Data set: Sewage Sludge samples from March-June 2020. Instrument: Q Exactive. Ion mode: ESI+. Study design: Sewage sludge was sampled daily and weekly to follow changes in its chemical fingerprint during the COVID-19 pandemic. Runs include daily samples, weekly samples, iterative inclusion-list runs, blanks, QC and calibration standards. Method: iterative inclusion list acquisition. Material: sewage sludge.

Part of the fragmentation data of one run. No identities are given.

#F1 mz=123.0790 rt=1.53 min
m/z 55.9352 : 10 | 72.9379 : 100 | 76.9990 : 5 | 90.9482 : 97 | 99.9482 : 10 | 108.9586 : 40 | 113.9640 : 20

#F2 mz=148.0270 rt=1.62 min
m/z 84.0814 : 31 | 85.0846 : 100 | 88.9531 : 1 | 124.9738 : 1 | 130.0286 : 4 | 130.0861 : 4 | 130.1060 : 2 | 131.0897 : 56

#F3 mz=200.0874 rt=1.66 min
m/z 56.9656 : 6 | 70.0658 : 3 | 75.0523 : 2 | 84.0812 : 8 | 84.9603 : 100 | 85.9636 : 6 | 102.9707 : 39 | 120.9809 : 45 | 121.9844 : 3 | 129.1019 : 5 | 138.9913 : 12 | 151.9771 : 3 | 160.9589 : 3 | 161.9615 : 5 | 179.9724 : 9 | 189.9565 : 3 | 200.0877 : 37

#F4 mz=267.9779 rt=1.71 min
m/z 62.9826 : 11 | 199.9903 : 100 | 200.0404 : 91

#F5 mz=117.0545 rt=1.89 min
m/z 70.0659 : 29 | 71.0692 : 100 | 100.0761 : 1

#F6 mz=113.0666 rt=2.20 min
m/z 70.0295 : 100 | 95.0245 : 9 | 96.0085 : 63

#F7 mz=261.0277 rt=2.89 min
m/z 56.9657 : 3 | 69.0708 : 7 | 86.0970 : 100 | 119.0012 : 3 | 148.0604 : 16 | 174.9911 : 10 | 179.0221 : 3 | 193.0016 : 28

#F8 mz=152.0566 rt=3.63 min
m/z 74.0356 : 5 | 76.0386 : 6 | 107.9603 : 19 | 152.0566 : 100

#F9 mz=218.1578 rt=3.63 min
m/z 55.0551 : 7 | 56.0585 : 4 | 61.0071 : 2 | 72.0816 : 100 | 73.0848 : 67 | 92.0124 : 3 | 119.0897 : 4 | 218.1583 : 11

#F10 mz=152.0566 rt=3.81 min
m/z 56.0222 : 5 | 75.0186 : 5 | 92.0115 : 7 | 107.9601 : 11 | 118.9639 : 6 | 122.9347 : 6 | 131.8522 : 5 | 152.0566 : 100

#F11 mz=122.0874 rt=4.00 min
m/z 73.9959 : 3 | 92.0097 : 3 | 105.0613 : 16 | 116.9661 : 16 | 122.0880 : 100

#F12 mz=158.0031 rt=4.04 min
m/z 69.9345 : 3 | 97.0080 : 30 | 106.9922 : 13 | 112.0761 : 8 | 125.0025 : 100

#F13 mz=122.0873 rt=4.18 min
m/z 94.0739 : 5 | 95.0775 : 5 | 105.0613 : 12 | 116.9662 : 12 | 122.0879 : 100

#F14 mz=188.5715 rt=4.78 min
m/z 86.0970 : 100 | 132.1018 : 72 | 143.1178 : 42 | 171.1124 : 2

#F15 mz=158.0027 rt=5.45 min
m/z 57.9391 : 3 | 97.0080 : 26 | 106.9923 : 15 | 125.0027 : 100 | 140.1665 : 3

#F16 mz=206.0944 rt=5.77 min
m/z 118.0656 : 3 | 119.0686 : 7 | 132.0811 : 1 | 133.0842 : 4 | 143.0679 : 1 | 144.0806 : 1 | 145.0840 : 12 | 146.0598 : 15 | 147.0633 : 55 | 160.0951 : 8 | 171.0633 : 5 | 188.0703 : 3 | 189.0737 : 100

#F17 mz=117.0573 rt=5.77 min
m/z 70.0658 : 15 | 71.0693 : 20 | 72.0452 : 11 | 72.0816 : 9 | 74.0289 : 6 | 97.0080 : 11 | 100.0766 : 8 | 100.1126 : 24 | 115.0545 : 7 | 117.0574 : 100

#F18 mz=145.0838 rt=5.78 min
m/z 62.9298 : 8 | 64.0560 : 7 | 85.0291 : 7 | 88.8659 : 6 | 92.0123 : 7 | 98.0111 : 7 | 121.9663 : 45 | 122.0195 : 36 | 145.0844 : 100

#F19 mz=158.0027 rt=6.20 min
m/z 58.0658 : 4 | 97.0081 : 25 | 106.9921 : 17 | 125.0026 : 100

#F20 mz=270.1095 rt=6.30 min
m/z 75.9476 : 6 | 104.1375 : 6 | 115.0879 : 8 | 122.9351 : 6 | 253.0824 : 11 | 270.1086 : 100

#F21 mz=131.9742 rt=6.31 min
m/z 62.9299 : 7 | 69.0707 : 3 | 72.0815 : 3 | 72.9381 : 7 | 86.0970 : 100 | 90.9039 : 29 | 90.9480 : 4 | 99.0035 : 3 | 108.9144 : 3 | 108.9593 : 4 | 113.9642 : 7 | 121.9660 : 7 | 122.0193 : 7 | 126.9246 : 7 | 131.9746 : 4

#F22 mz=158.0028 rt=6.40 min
m/z 76.9405 : 3 | 95.8951 : 3 | 97.0081 : 41 | 106.9922 : 17 | 118.8496 : 3 | 125.0026 : 100 | 143.0135 : 4

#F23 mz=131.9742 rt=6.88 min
m/z 62.9299 : 11 | 72.0814 : 4 | 72.9377 : 4 | 86.0970 : 100 | 90.9037 : 30 | 92.0098 : 3 | 108.9144 : 4 | 108.9584 : 5 | 121.9663 : 10 | 122.0193 : 7 | 125.9611 : 5 | 126.9245 : 8

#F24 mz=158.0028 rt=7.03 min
m/z 97.0081 : 41 | 106.9923 : 15 | 125.0026 : 100

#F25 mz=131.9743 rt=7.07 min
m/z 55.9352 : 3 | 62.9300 : 3 | 69.0707 : 3 | 72.0815 : 5 | 86.0970 : 100 | 90.9038 : 33 | 90.9481 : 4 | 99.0036 : 5 | 111.9256 : 3 | 113.9636 : 4 | 121.9658 : 6 | 122.0191 : 5 | 126.9248 : 7 | 131.9745 : 6

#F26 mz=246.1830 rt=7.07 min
m/z 69.0707 : 5 | 70.0740 : 4 | 86.0970 : 100 | 87.1003 : 65 | 132.1021 : 3 | 133.1052 : 2 | 200.1841 : 2 | 228.1787 : 1

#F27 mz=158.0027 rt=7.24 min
m/z 63.9706 : 3 | 66.0472 : 3 | 97.0081 : 27 | 106.9924 : 16 | 125.0025 : 100

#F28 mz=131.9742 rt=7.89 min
m/z 62.9299 : 10 | 69.0706 : 6 | 72.0815 : 6 | 72.9380 : 6 | 86.0970 : 100 | 90.9038 : 38 | 90.9479 : 9 | 92.0098 : 3 | 99.0037 : 7 | 108.9142 : 8 | 108.9587 : 4 | 113.9639 : 7 | 121.9663 : 10 | 122.0196 : 9 | 125.9610 : 5 | 126.9244 : 12 | 131.9745 : 9

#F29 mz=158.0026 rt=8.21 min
m/z 78.9978 : 3 | 81.9333 : 3 | 97.0080 : 32 | 103.9476 : 3 | 106.9921 : 16 | 109.9380 : 3 | 117.9617 : 3 | 125.0025 : 100 | 143.1552 : 3

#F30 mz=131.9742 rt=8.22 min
m/z 59.8882 : 3 | 62.9298 : 5 | 72.9377 : 5 | 86.0970 : 100 | 90.9037 : 42 | 108.9141 : 8 | 113.9644 : 7 | 121.9659 : 8 | 122.0200 : 6 | 126.9247 : 10 | 131.9744 : 6

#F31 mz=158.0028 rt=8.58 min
m/z 67.9643 : 2 | 69.0708 : 3 | 71.9119 : 3 | 78.9979 : 4 | 97.0081 : 40 | 97.0654 : 3 | 106.9923 : 13 | 112.0761 : 6 | 125.0025 : 100 | 146.9589 : 3

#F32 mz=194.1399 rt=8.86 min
m/z 58.0658 : 8 | 81.0934 : 3 | 133.9261 : 5 | 135.0441 : 21 | 149.0601 : 8 | 166.0426 : 5 | 188.9238 : 10 | 190.2065 : 4 | 194.1399 : 100

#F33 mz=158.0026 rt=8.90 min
m/z 97.0080 : 32 | 106.9922 : 16 | 125.0024 : 100 | 134.0682 : 3

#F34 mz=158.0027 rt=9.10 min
m/z 86.0673 : 3 | 92.0103 : 3 | 97.0080 : 39 | 106.9924 : 19 | 125.0025 : 100

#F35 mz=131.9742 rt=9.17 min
m/z 62.9299 : 6 | 72.0815 : 5 | 72.8987 : 3 | 72.9378 : 3 | 86.0970 : 100 | 90.9037 : 32 | 97.0097 : 5 | 99.0035 : 5 | 106.9634 : 3 | 108.9147 : 4 | 108.9585 : 6 | 113.9640 : 4 | 121.9667 : 7 | 122.0195 : 7 | 126.9244 : 8 | 131.9743 : 7

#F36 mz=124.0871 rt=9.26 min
m/z 55.9352 : 14 | 57.9172 : 5 | 65.0059 : 5 | 82.9391 : 5 | 83.0611 : 8 | 90.9481 : 8 | 94.9615 : 6 | 96.0529 : 16 | 124.0871 : 100

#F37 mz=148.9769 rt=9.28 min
m/z 65.0395 : 40 | 71.0748 : 17 | 121.0289 : 100 | 121.9666 : 24

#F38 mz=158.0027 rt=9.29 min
m/z 60.9545 : 2 | 84.9768 : 2 | 97.0080 : 22 | 106.9917 : 15 | 113.1291 : 3 | 120.1457 : 3 | 125.0026 : 100

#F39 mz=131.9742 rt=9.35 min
m/z 51.9881 : 4 | 62.9299 : 7 | 72.9379 : 7 | 86.0970 : 100 | 88.0048 : 8 | 90.9038 : 41 | 90.9483 : 8 | 92.0094 : 5 | 97.0098 : 11 | 98.0069 : 4 | 99.0038 : 11 | 108.9139 : 5 | 108.9585 : 7 | 113.9636 : 7 | 115.9635 : 5 | 121.9662 : 14 | 122.0192 : 16 | 126.9247 : 14 | 131.9740 : 5

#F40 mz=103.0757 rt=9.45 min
m/z 59.0501 : 100 | 60.0453 : 14 | 75.9761 : 5 | 103.0759 : 19

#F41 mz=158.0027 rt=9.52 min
m/z 50.0234 : 2 | 97.0080 : 29 | 106.9924 : 15 | 125.0025 : 100

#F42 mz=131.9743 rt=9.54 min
m/z 59.0101 : 5 | 62.9298 : 14 | 86.0970 : 100 | 90.9037 : 61 | 90.9482 : 8 | 97.0097 : 9 | 108.9142 : 9 | 113.9639 : 8 | 121.9665 : 13 | 122.0191 : 14 | 126.9243 : 9 | 131.9745 : 6

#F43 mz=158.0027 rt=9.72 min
m/z 95.0001 : 3 | 97.0080 : 34 | 106.9923 : 13 | 125.0025 : 100

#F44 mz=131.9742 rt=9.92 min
m/z 62.9297 : 13 | 72.9378 : 7 | 86.0970 : 100 | 90.9038 : 47 | 90.9481 : 9 | 99.0036 : 9 | 108.9142 : 10 | 108.9584 : 5 | 113.9644 : 4 | 121.9663 : 10 | 122.0196 : 16 | 126.9245 : 13 | 131.9737 : 6

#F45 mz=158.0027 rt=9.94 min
m/z 56.9846 : 3 | 97.0080 : 34 | 106.9923 : 15 | 125.0026 : 100

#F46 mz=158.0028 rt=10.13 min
m/z 51.0499 : 2 | 60.0045 : 2 | 78.9978 : 3 | 97.0080 : 34 | 106.9924 : 14 | 125.0026 : 100 | 130.0064 : 2

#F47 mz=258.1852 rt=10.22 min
m/z 92.0113 : 12 | 94.0356 : 6 | 96.1188 : 6 | 201.1274 : 14 | 258.1844 : 100

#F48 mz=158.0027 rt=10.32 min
m/z 78.9982 : 3 | 97.0079 : 34 | 106.9921 : 16 | 111.1278 : 3 | 125.0025 : 100

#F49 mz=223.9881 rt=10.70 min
m/z 93.0703 : 92 | 121.0649 : 47 | 149.1933 : 25 | 155.9745 : 100 | 156.9824 : 27 | 165.0551 : 56 | 177.9563 : 50 | 196.0869 : 28 | 200.9720 : 89

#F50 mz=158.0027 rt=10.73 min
m/z 54.0015 : 2 | 66.9018 : 2 | 85.0523 : 3 | 97.0081 : 32 | 106.9918 : 14 | 125.0025 : 100

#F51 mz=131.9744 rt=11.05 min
m/z 50.0769 : 4 | 62.9298 : 12 | 72.0814 : 5 | 72.9383 : 5 | 79.9540 : 4 | 82.1132 : 5 | 86.0970 : 100 | 88.0046 : 6 | 90.0713 : 5 | 90.9038 : 59 | 90.9483 : 6 | 92.0118 : 5 | 99.0039 : 6 | 108.9144 : 10 | 118.0339 : 6 | 121.9662 : 20 | 122.0191 : 11 | 126.9244 : 10

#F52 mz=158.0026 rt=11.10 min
m/z 54.0831 : 3 | 60.0460 : 2 | 92.0116 : 5 | 97.0081 : 28 | 106.9923 : 13 | 110.0589 : 3 | 125.0026 : 100

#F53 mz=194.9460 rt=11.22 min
m/z 89.0395 : 3 | 117.0337 : 9 | 119.0760 : 2 | 133.9312 : 2 | 134.9251 : 12 | 135.0440 : 4 | 145.0284 : 45 | 147.1499 : 2 | 149.0594 : 10 | 150.9565 : 6 | 163.0387 : 6 | 168.9665 : 14 | 177.0545 : 100 | 194.9464 : 2

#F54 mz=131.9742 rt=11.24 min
m/z 55.9352 : 4 | 62.9299 : 17 | 72.0817 : 8 | 72.9377 : 5 | 86.0971 : 100 | 88.0049 : 7 | 90.9037 : 63 | 90.9480 : 6 | 97.0098 : 8 | 98.0078 : 6 | 99.0036 : 9 | 108.9145 : 6 | 108.9584 : 8 | 121.9663 : 20 | 122.0194 : 26 | 126.9247 : 18 | 131.9741 : 5

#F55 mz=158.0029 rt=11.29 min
m/z 53.0243 : 2 | 92.0117 : 4 | 97.0081 : 34 | 106.9921 : 17 | 125.0026 : 100

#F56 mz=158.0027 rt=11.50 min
m/z 95.0545 : 3 | 96.8696 : 2 | 97.0081 : 39 | 106.9922 : 13 | 120.9579 : 3 | 125.0026 : 100 | 140.9756 : 3

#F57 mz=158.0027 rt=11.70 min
m/z 71.0873 : 3 | 78.9976 : 3 | 91.9544 : 3 | 97.0081 : 29 | 105.1282 : 3 | 106.9923 : 15 | 125.0025 : 100 | 141.1576 : 3

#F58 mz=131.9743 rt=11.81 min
m/z 55.9347 : 5 | 62.9298 : 17 | 72.0817 : 11 | 82.8665 : 6 | 86.0970 : 100 | 90.9038 : 85 | 92.0128 : 6 | 99.0038 : 9 | 108.9143 : 11 | 113.9638 : 7 | 121.9662 : 23 | 122.0194 : 19 | 126.9247 : 23 | 131.9743 : 11

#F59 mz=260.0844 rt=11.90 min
m/z 79.0863 : 3 | 87.0750 : 13 | 96.0536 : 4 | 109.0066 : 3 | 129.0322 : 9 | 143.1807 : 3 | 178.1147 : 10 | 179.1226 : 100 | 213.0835 : 86 | 214.0916 : 10 | 216.0836 : 14 | 224.1803 : 3 | 225.7959 : 4 | 260.0845 : 19

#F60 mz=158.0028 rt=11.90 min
m/z 76.1115 : 3 | 78.9975 : 4 | 97.0081 : 38 | 106.9924 : 15 | 125.0025 : 100

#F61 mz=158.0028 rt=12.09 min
m/z 80.8877 : 3 | 97.0080 : 28 | 100.8542 : 3 | 106.9924 : 16 | 125.0025 : 100

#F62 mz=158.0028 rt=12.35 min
m/z 79.8686 : 3 | 79.9518 : 2 | 87.0924 : 7 | 96.1225 : 3 | 97.0079 : 35 | 106.9923 : 13 | 108.8997 : 3 | 125.0026 : 100

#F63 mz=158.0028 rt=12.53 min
m/z 53.9673 : 2 | 66.9716 : 3 | 78.9977 : 3 | 97.0082 : 34 | 101.0821 : 3 | 106.9921 : 16 | 125.0025 : 100
